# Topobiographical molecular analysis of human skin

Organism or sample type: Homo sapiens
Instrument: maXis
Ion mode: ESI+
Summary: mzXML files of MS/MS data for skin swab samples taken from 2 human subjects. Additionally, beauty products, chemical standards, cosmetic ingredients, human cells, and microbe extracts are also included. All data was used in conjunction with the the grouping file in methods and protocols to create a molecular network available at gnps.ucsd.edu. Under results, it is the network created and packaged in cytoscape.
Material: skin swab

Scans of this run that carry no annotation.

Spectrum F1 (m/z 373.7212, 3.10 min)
133.0876 100
144.0747 35
166.0909 44
177.1115 50
210.1149 58
232.1298 66
276.1534 41
362.7225 78
363.2253 42
371.2295 41

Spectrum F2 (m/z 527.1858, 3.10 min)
153.0542 12
181.0492 100
182.0560 7
185.0800 9
199.0586 18
265.1374 9
325.0922 11
343.1049 16
402.3633 7
507.4920 8

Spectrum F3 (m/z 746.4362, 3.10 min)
95.0842 48
227.1057 50
365.1334 52
384.2345 72
405.1999 50
499.1858 93
552.8776 50
726.4530 52
742.4586 100
743.4805 54

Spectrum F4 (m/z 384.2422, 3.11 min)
133.0867 88
155.0991 69
177.1094 67
199.1257 75
221.1405 86
232.1284 45
373.2112 100
373.7147 54
381.6994 45
382.2341 52

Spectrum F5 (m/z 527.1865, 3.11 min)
125.0647 8
153.0554 17
154.0627 11
172.0710 7
181.0487 100
182.0492 10
185.0816 26
199.0581 24
325.0949 15
343.0989 36

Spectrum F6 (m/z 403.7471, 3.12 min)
133.0863 42
221.1375 35
243.1485 19
384.2394 21
384.7353 28
392.7522 26
393.2487 24
395.2247 100
395.7273 65
401.7635 25

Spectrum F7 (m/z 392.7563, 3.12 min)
120.0814 15
133.0852 30
177.1127 21
221.1354 26
243.1501 16
353.2175 16
384.2329 100
384.7345 27
385.2415 19
391.2048 18

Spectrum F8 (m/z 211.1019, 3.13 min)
105.0336 51
106.0352 4
149.0599 100
150.0623 13

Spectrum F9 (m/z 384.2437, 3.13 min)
133.0854 100
155.0991 53
177.1111 91
199.1267 72
221.1372 60
243.1506 41
265.1646 32
296.2000 15
362.2297 25
382.1959 19

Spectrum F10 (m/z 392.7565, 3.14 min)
133.0874 40
177.1117 31
221.1395 36
232.1293 31
243.1494 29
265.1639 20
287.1771 22
384.2363 100
384.7353 63
385.2343 32

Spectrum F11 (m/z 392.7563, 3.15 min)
133.0868 23
177.1142 17
199.1239 17
210.1156 18
221.1373 19
243.1526 19
265.1674 14
384.2343 100
384.7354 35
385.2418 18

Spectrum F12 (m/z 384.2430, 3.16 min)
131.0714 23
133.0859 99
134.0887 19
155.0999 22
177.1129 100
199.1253 57
221.1397 88
243.1516 46
265.1636 33
287.1787 15

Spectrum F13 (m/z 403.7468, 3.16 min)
133.0864 24
177.1135 14
221.1377 15
254.1413 13
384.2358 32
384.7371 19
392.7487 26
393.2483 21
395.2253 100
395.7271 36

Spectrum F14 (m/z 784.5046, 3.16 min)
133.0854 37
177.1115 43
221.1403 37
309.1937 34
353.2178 25
404.1923 24
518.1858 21
766.2759 21
767.4600 100
768.4608 74

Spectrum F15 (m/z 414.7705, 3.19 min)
133.0851 59
177.1143 41
188.1024 26
199.1260 17
221.1365 19
233.0801 61
243.1509 28
265.1649 39
406.2474 100
406.7505 49

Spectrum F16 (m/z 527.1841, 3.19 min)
97.0622 7
125.0588 7
153.0527 16
181.0495 100
182.0520 18
185.0815 23
199.0604 15
325.0915 16
343.1015 28
344.1005 6

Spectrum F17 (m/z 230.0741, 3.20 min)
105.0340 42
106.0377 11
111.0800 7
149.0605 100
150.0641 13
211.0955 60
211.1315 7
212.1006 13
215.0248 6
230.0702 44

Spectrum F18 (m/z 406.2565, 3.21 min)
124.0780 21
133.0853 77
155.0998 44
177.1116 100
178.1163 18
199.1247 58
221.1398 59
233.0757 20
243.1503 42
265.1649 49

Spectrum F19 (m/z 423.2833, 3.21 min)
149.0593 24
211.0943 32
406.2485 33
406.7475 17
414.7597 100
415.2610 38
415.7615 18
417.2407 91
417.7429 38
418.2412 13

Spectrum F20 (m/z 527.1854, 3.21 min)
125.0601 4
140.0455 5
153.0549 21
154.0613 6
181.0499 100
182.0519 11
185.0801 22
199.0582 18
325.0938 11
343.1015 19

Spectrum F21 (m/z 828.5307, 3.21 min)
178.1193 32
181.0521 47
221.1409 40
617.0677 38
660.5723 29
793.4589 36
811.4926 100
812.4847 55
825.2289 34
825.9595 37

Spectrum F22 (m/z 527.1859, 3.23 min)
140.0470 13
149.0637 8
153.0540 16
154.0603 10
181.0493 100
182.0506 15
185.0810 13
199.0605 18
325.0899 18
343.1025 13

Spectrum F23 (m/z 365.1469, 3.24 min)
122.0416 52
133.1057 69
166.1248 60
173.0802 100
207.1967 52
246.1624 52
251.2040 64
270.2252 62
293.1419 52
332.1091 55

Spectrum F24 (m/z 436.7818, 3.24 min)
133.0864 60
177.1116 65
188.1040 51
210.1089 38
221.1398 100
254.1400 40
428.2601 73
428.7639 46
429.2629 37
435.2327 52

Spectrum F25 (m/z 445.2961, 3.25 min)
133.0840 12
233.0782 100
234.0861 17
428.2581 30
436.7742 100
437.2740 33
437.7730 15
439.2533 75
439.7535 24
440.2549 20

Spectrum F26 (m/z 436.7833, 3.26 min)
133.0860 54
177.1121 35
210.1153 23
221.1363 39
254.1451 20
265.1633 31
298.1718 17
428.2625 100
428.7646 33
429.2676 28

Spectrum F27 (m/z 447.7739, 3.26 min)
177.1099 18
265.1650 18
428.2610 24
436.7734 50
437.2758 57
437.7811 17
439.2535 100
439.7513 62
440.2546 27
445.7854 27

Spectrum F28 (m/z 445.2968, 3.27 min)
133.0861 11
177.1122 21
232.1272 13
233.0789 35
395.2283 11
428.2605 15
436.7759 100
437.2754 29
439.2526 79
439.7541 30

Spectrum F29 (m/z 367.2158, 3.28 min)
156.0921 4
183.1052 5
195.1014 4
203.0168 4
208.1107 4
251.1249 14
278.1528 4
301.0962 4
365.1353 100
365.1898 12

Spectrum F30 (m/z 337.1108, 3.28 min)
106.0729 22
128.0598 23
159.0671 26
203.0848 23
234.1287 25
273.0401 25
300.1930 26
308.0916 25
322.2091 25
335.1817 100

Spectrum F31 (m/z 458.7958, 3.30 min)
133.0871 64
177.1100 37
188.1026 21
210.1169 26
221.1397 17
233.0784 18
243.1556 43
251.1619 19
450.2747 100
450.7733 47

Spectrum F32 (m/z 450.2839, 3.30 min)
133.0863 100
155.0989 29
177.1136 69
199.1275 59
221.1384 87
243.1543 76
265.1633 45
266.1693 22
287.1776 57
309.1906 28

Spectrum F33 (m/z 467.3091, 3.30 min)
133.0846 13
177.1127 19
295.6977 19
406.2494 11
450.2757 14
451.2680 11
458.7878 100
459.2891 52
461.2633 56
461.7664 37

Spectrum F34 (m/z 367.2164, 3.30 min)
100.0545 4
127.0358 4
233.0347 4
243.0941 5
251.1248 17
262.0839 4
279.1579 4
309.1660 11
365.1354 100
365.1924 9

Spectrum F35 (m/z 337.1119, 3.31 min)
91.0565 16
189.1156 16
199.0897 26
206.0907 18
265.1733 19
276.0809 17
299.1913 16
321.2141 16
335.1106 20
335.1838 100

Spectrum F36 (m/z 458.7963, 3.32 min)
133.0860 15
199.1223 16
221.1366 47
233.0736 17
243.1535 13
254.1405 32
439.2592 15
450.2718 43
450.7772 25
458.7904 100

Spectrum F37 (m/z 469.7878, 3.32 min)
177.1129 21
450.2796 18
458.7877 25
459.2907 21
459.7911 20
461.2652 100
461.7677 18
467.2592 23
467.2970 35
467.8079 28

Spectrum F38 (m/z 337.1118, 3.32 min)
86.0484 15
169.0151 18
247.1773 20
262.1258 18
266.1001 16
281.0885 19
297.1496 23
300.1481 16
314.1797 18
335.1844 100

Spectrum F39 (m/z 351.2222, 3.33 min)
191.9892 47
195.0537 47
199.1160 47
210.0311 44
283.1523 52
307.1421 53
314.1515 47
332.0947 44
333.2024 73
349.1958 100

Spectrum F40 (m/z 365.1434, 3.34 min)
127.0359 36
143.1020 36
164.0785 36
169.0875 37
243.0932 39
251.1264 63
291.1559 47
309.1673 44
363.1797 90
363.2121 100

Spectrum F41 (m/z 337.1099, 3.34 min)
109.1044 3
119.0510 3
151.1000 3
181.0555 3
270.0390 3
272.0455 3
280.2325 3
319.2019 3
335.1827 21
337.1050 100

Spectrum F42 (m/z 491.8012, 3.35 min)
133.0868 18
221.1355 29
317.7010 18
472.2868 24
480.7989 63
481.3022 42
483.2769 100
483.7729 42
489.3162 68
489.8112 35

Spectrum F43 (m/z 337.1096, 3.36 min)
128.9907 3
131.0833 3
184.0210 3
191.0261 3
209.0841 5
247.1772 3
256.1535 5
275.1523 3
335.1828 15
337.1050 100

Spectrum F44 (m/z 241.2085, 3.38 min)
105.0343 63
123.1180 96
163.0748 100
163.1172 41
164.0505 41
191.0569 87
209.1216 41
209.1531 51
219.1086 38
230.8727 43

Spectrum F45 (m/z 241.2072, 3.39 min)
105.0331 6
163.0720 8
202.0815 5
205.1215 7
207.1344 5
209.1476 10
212.0849 5
225.1138 7
239.0644 6
241.2033 100

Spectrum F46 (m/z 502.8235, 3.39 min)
102.0681 46
133.0871 74
177.1125 70
188.1082 47
221.1359 67
230.1483 54
405.2185 67
487.2168 51
494.8116 75
501.2381 100

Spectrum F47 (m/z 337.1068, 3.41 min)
160.0039 3
160.0793 4
176.1533 4
227.0880 4
282.1430 4
283.1291 3
313.0145 4
324.1286 3
335.1815 14
337.1045 100

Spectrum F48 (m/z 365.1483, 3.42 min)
105.0333 97
107.0808 85
124.9871 62
133.0862 64
175.0389 64
239.1262 100
303.1907 95
323.2665 62
345.2408 69
349.1983 67

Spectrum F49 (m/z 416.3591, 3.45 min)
93.0499 79
181.1278 79
191.1032 82
191.1390 74
204.0919 76
260.0858 82
356.1761 100
361.1614 79
381.1932 74
383.2028 76

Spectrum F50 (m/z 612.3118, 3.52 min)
107.0498 21
115.0373 18
283.1688 100
284.1732 35
295.1020 27
307.1688 24
361.1788 23
379.1838 23
441.1522 19
612.3036 21

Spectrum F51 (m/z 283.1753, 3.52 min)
107.0496 100
130.0837 11
133.0649 38
147.0789 16
189.0474 11
189.1271 38
245.2307 11
249.1806 11
253.1965 11
283.1783 21

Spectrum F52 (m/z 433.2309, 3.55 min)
107.0485 34
131.0476 14
133.0643 17
187.1124 20
213.1281 15
307.1696 100
308.1726 25
349.1820 24
361.1779 31
379.1898 23

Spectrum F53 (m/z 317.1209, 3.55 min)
98.9746 9
105.0322 9
107.0481 20
149.0601 100
201.0071 11
282.2099 9
291.0447 10
299.1428 9
300.2150 16
309.0523 11

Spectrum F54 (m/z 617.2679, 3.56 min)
283.1642 65
304.1713 50
337.1056 100
367.1182 52
369.9120 50
380.1886 52
406.7468 57
411.2086 54
491.5316 52
615.2386 67

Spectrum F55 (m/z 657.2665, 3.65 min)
107.0491 22
153.0507 13
181.0502 100
182.0552 13
215.0734 12
297.1521 12
343.1039 63
344.1078 12
365.1353 15
472.3665 14

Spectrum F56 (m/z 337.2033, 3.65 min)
111.0486 19
149.0614 17
151.1074 17
210.1033 18
233.0743 16
265.1671 18
307.1154 17
335.1851 68
335.2267 24
337.1992 100

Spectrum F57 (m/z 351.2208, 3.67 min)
120.9852 32
155.1075 31
233.1865 34
263.0924 31
289.1862 39
294.9933 34
311.0756 31
325.0741 31
349.0896 46
349.1978 100

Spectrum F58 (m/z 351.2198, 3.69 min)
121.1055 27
195.1315 29
220.0808 35
247.0773 26
263.1214 30
272.0948 26
284.1033 30
332.2143 31
349.1610 51
349.1992 100

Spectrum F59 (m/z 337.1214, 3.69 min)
91.0527 16
105.0393 19
137.0594 22
138.1322 20
192.0912 19
216.0293 16
260.0216 18
299.1260 16
305.1740 16
335.1818 100

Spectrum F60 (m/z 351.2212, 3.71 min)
116.0611 34
125.0938 27
142.0883 27
158.1207 28
203.1075 28
260.1307 27
286.2186 30
314.1129 36
349.1634 56
349.1965 100
